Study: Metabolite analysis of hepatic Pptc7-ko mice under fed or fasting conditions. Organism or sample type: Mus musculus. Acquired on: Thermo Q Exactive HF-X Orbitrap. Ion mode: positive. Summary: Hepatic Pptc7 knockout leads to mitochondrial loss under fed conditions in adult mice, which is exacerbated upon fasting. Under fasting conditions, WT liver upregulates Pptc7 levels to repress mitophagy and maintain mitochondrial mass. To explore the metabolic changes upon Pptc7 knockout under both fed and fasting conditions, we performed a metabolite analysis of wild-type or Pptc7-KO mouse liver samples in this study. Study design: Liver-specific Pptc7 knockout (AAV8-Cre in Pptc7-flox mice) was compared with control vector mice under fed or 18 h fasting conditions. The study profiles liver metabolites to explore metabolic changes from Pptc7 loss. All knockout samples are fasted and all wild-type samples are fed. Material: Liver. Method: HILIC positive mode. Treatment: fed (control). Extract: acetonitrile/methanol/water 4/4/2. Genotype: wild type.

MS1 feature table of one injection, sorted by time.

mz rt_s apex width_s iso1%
102.092 614 1.2e6 12 -
97.076 614 4.0e5 31 -
105.043 615 3.2e6 17 -
104.993 615 1.4e6 11 -
167.073 615 9.3e5 11 -
174.149 615 5.8e5 31 -
130.123 615 4.5e5 14 -
542.068 615 3.9e5 5 -
289.175 615 3.5e5 5 -
101.071 616 7.0e5 5 -
135.121 616 3.8e5 27 -
852.178 616 3.6e5 4 -
350.101 617 4.2e6 4 15
196.097 617 2.5e6 4 10
165.051 617 1.9e6 27 -
222.054 617 1.7e6 27 9
144.982 617 1.6e6 8 7
146.019 617 6.7e5 13 -
222.004 617 6.1e5 10 -
206.077 617 4.3e5 28 -
258.119 617 3.6e5 7 -
86.097 617 1.2e6 7 6
372.083 617 7.8e5 5 17
118.123 617 6.3e5 32 -
115.123 617 3.9e5 25 -
88.076 618 3.5e6 14 5
344.206 618 2.5e6 5 18
86.060 618 2.2e6 8 5
178.107 618 8.4e5 4 -
114.055 618 3.9e5 6 -
114.091 618 3.5e5 8 -
247.128 619 1.7e6 5 -
147.076 619 1.5e6 5 -
245.149 619 1.2e6 4 10
175.107 619 3.7e6 4 7
188.128 619 1.9e6 6 10
70.066 619 1.8e6 5 -
197.089 619 9.9e5 5 8
360.201 619 5.4e5 5 28
710.095 619 3.4e5 4 28
102.055 620 3.6e6 5 4
74.061 620 2.5e6 5 3
688.113 620 1.8e6 4 26
161.092 620 7.3e5 4 -
838.163 620 1.7e6 3 31
378.150 620 1.1e6 4 13
400.132 620 7.3e5 4 16
664.115 620 6.6e5 4 31
91.059 620 6.4e5 2 -
359.203 620 4.6e5 4 -
246.144 621 3.7e5 4 -
185.959 621 1.5e6 2 -
140.068 621 1.3e6 24 -
211.012 621 1.2e6 2 -
316.982 621 8.8e5 2 -
156.042 621 4.6e5 2 -
257.124 622 9.5e5 7 -
157.061 622 7.0e5 14 -
224.128 622 4.4e5 8 -
145.097 622 3.8e5 7 -
255.097 623 1.7e6 8 -
721.505 623 1.4e6 21 -
752.500 623 1.0e6 4 59
120.048 623 7.2e5 9 -
766.516 623 7.0e5 5 48
685.434 623 5.0e5 11 37
365.105 623 4.0e5 7 -
91.059 623 3.9e6 4 13
131.081 624 4.4e6 5 -
123.055 624 2.3e6 8 -
138.058 624 2.1e6 7 -
134.019 624 9.6e5 6 -
170.092 624 4.7e5 4 -
109.076 624 4.0e5 12 -
342.190 625 1.0e6 6 15
367.143 625 7.6e5 4 19
722.509 625 7.1e5 20 28
276.126 625 6.7e5 4 16
473.264 625 5.0e5 25 32
217.118 625 4.7e5 3 -
312.105 625 4.0e5 4 -
348.070 625 3.9e5 4 -
310.056 625 1.3e6 7 8
157.170 625 4.2e5 24 -
100.087 626 1.4e6 13 -
86.097 626 9.8e5 20 8
109.076 626 4.6e5 12 -
132.175 627 2.2e6 7 -
131.977 627 1.6e6 2 -
131.980 627 6.3e5 7 -
132.048 627 5.5e5 6 -
326.107 628 1.6e6 5 15
290.086 628 1.2e6 6 13
132.450 628 9.9e5 4 -
131.705 628 9.2e5 4 -
308.098 628 5.4e5 5 -
230.149 628 5.1e5 6 -
136.048 628 2.5e6 4 -
163.090 628 8.6e5 7 -
344.088 628 8.6e5 5 -
72.081 628 8.2e5 32 -
348.089 628 7.6e5 6 13
170.032 628 6.9e5 3 -
272.079 628 3.9e5 4 -
546.280 628 3.6e5 5 -
87.079 628 3.6e5 5 -
794.522 629 8.5e5 4 51
333.085 629 3.6e5 4 -
663.452 630 2.9e6 31 45
274.273 630 1.1e6 29 -
210.054 630 7.9e5 4 -
297.111 630 5.1e5 4 -
680.479 630 4.8e5 26 56
222.005 630 4.6e5 9 -
309.129 630 3.4e5 4 -
330.190 630 9.3e5 8 15
265.085 630 3.9e5 5 -
74.097 631 2.1e6 11 -
143.081 631 1.4e6 6 -
116.107 631 5.6e5 26 -
131.082 631 2.5e6 6 -
176.128 631 1.1e6 6 -
69.045 631 4.6e5 16 -
145.097 631 4.2e5 6 -
406.071 632 1.3e6 4 16
217.118 632 1.2e6 3 10
708.511 632 7.0e5 6 42
380.111 632 5.0e5 4 -
79.990 632 4.2e5 8 -
148.097 633 1.4e6 5 8
126.103 633 1.3e6 21 8
231.145 633 9.4e5 4 -
460.269 633 4.1e5 11 29
288.202 633 3.7e5 5 -
124.087 633 1.3e6 32 -
120.048 633 5.3e5 6 -
190.071 633 4.3e5 4 -
289.118 633 3.6e5 4 -
88.076 634 3.9e6 11 -
162.112 634 2.6e6 5 8
120.066 634 2.3e6 8 -
212.053 634 1.9e6 4 6
174.112 634 8.2e5 6 11
100.087 634 2.1e6 9 6
198.069 634 1.2e6 4 9
685.435 634 3.4e5 7 57
810.132 635 4.0e6 3 29
184.090 635 2.8e6 5 9
479.150 635 2.4e6 3 20
246.090 635 2.0e6 4 -
228.098 635 1.8e6 5 11
411.162 635 1.5e6 3 17
199.101 635 1.2e6 5 -
283.083 635 1.1e6 4 -
228.080 635 1.1e6 5 -
229.129 635 9.8e5 5 -
341.170 635 8.4e5 5 18
497.140 635 7.6e5 3 -
227.114 635 7.5e5 5 -
259.085 635 7.4e5 5 17
832.114 635 6.1e5 3 -
215.096 635 6.1e5 5 -
220.105 635 6.0e5 3 -
168.113 635 5.3e5 5 -
271.140 635 4.8e5 3 -
361.165 635 4.3e5 5 -
208.087 635 4.2e5 4 -
114.091 635 3.8e5 9 -
297.144 635 3.4e5 6 -
272.124 636 4.0e6 5 14
243.091 636 7.4e5 5 -
517.189 636 4.3e5 3 -
360.201 636 4.2e5 6 -
157.097 636 3.5e5 6 -
233.113 636 3.3e6 5 12
231.093 636 1.8e6 5 -
154.134 636 1.4e6 4 13
541.205 636 1.4e6 3 29
347.149 636 1.4e6 3 -
379.121 636 9.6e5 3 -
159.076 636 7.8e5 5 -
334.098 636 7.5e5 3 -
381.137 636 6.7e5 3 -
95.061 636 6.6e5 6 -
305.127 636 5.9e5 3 -
178.107 636 4.9e5 8 -
201.117 636 4.8e5 6 -
320.090 636 4.7e5 5 -
230.323 636 4.5e5 5 -
212.103 636 4.2e5 6 -
206.085 636 4.2e5 4 -
310.115 636 4.1e5 3 -
326.110 636 4.0e5 3 -
398.095 636 3.9e5 3 -
113.107 636 3.6e5 32 -
406.121 636 3.4e5 3 -
229.088 637 3.9e6 3 21
328.090 637 1.7e6 4 19
245.083 637 1.3e6 6 -
303.112 637 1.1e6 3 -
